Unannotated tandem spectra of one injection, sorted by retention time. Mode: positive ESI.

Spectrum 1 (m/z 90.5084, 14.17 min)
msms <- data.frame(productMz = c(40.021, 41.029, 42.035, 49.990, 56.967, 57.937, 69.996, 72.937, 73.928, 81.938, 83.939, 83.997, 84.948),
  h = c(3, 5, 3, 5, 8, 100, 2, 4, 4, 10, 19, 5, 10))

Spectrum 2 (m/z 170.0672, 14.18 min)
msms <- data.frame(productMz = c(40.980, 51.943, 55.936, 66.023, 67.934, 68.984, 70.979, 71.955, 83.930, 84.959, 86.994, 96.940, 96.990, 110.010, 129.038, 140.920),
  h = c(4, 5, 5, 11, 4, 100, 3, 4, 2, 11, 30, 2, 3, 14, 3, 3))

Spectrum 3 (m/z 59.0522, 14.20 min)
msms <- data.frame(productMz = c(41.040, 42.013, 42.894, 43.021, 44.029, 54.009, 59.049),
  h = c(4, 3, 4, 100, 7, 2, 9))

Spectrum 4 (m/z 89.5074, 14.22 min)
msms <- data.frame(productMz = c(53.945, 55.938, 68.996, 71.934, 72.938, 81.940, 82.939, 83.000),
  h = c(3, 33, 4, 4, 12, 100, 3, 5))

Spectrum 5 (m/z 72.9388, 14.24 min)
msms <- data.frame(productMz = c(43.020, 45.035, 49.994, 55.053, 55.940, 56.967, 58.045, 72.937),
  h = c(100, 50, 38, 14, 28, 47, 5, 21))

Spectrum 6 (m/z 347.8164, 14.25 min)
msms <- data.frame(productMz = c(84.961, 112.901, 127.886, 128.895, 143.880, 156.891, 172.861, 174.901, 199.814, 200.826, 201.831, 201.884, 201.891, 202.868, 202.877, 213.831, 215.814, 224.985, 230.898, 231.807, 232.810, 246.859, 257.820, 258.830, 258.838, 274.824, 275.832, 302.822),
  h = c(58, 19, 81, 10, 22, 90, 100, 18, 29, 19, 38, 13, 19, 29, 19, 33, 26, 20, 20, 21, 34, 35, 36, 33, 14, 7, 22, 94))

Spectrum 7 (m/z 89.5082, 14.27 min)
msms <- data.frame(productMz = c(55.937, 71.931, 72.938, 79.945, 81.938, 82.996, 85.945),
  h = c(32, 6, 12, 3, 100, 3, 2))

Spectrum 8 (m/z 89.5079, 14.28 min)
msms <- data.frame(productMz = c(42.041, 43.022, 55.938, 68.996, 71.929, 72.939, 78.002, 81.939, 82.941, 82.997),
  h = c(3, 3, 35, 3, 5, 12, 3, 100, 4, 4))

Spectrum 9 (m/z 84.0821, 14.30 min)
msms <- data.frame(productMz = c(41.042, 41.909, 42.037, 43.057, 53.007, 57.936),
  h = c(30, 3, 100, 16, 2, 22))

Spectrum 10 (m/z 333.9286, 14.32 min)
msms <- data.frame(productMz = c(55.935, 84.960, 127.887, 128.893, 129.896, 140.914, 140.946, 143.885, 144.863, 156.894, 157.896, 158.905, 158.915, 160.906, 185.888, 188.906, 201.887, 202.894, 203.855, 214.909, 216.909, 217.018, 228.876, 230.891, 274.872, 293.105),
  h = c(15, 100, 34, 22, 23, 35, 18, 12, 6, 99, 44, 12, 12, 6, 7, 14, 21, 71, 28, 40, 15, 15, 22, 11, 16, 17))

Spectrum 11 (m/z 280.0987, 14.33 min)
msms <- data.frame(productMz = c(55.935, 70.958, 72.939, 84.960, 100.932, 100.968, 117.935, 118.942, 121.030, 122.034, 130.977, 135.946, 142.977, 143.860, 144.959, 145.858, 149.024, 150.027, 156.890, 160.990, 171.862, 172.861, 174.031, 201.872, 202.890, 204.854, 205.017, 220.862),
  h = c(7, 5, 18, 18, 22, 9, 26, 25, 12, 9, 8, 38, 9, 5, 6, 9, 100, 85, 8, 20, 5, 5, 9, 5, 10, 6, 19, 10))

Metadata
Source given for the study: unidentified soil organisms
MS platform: TripleTOF 5600
Method: positive mode, TripleTOF 5600
Material: soil
Data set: Nitrogen deposition soil samples
Tags: untargeted soil metabolomics
Repository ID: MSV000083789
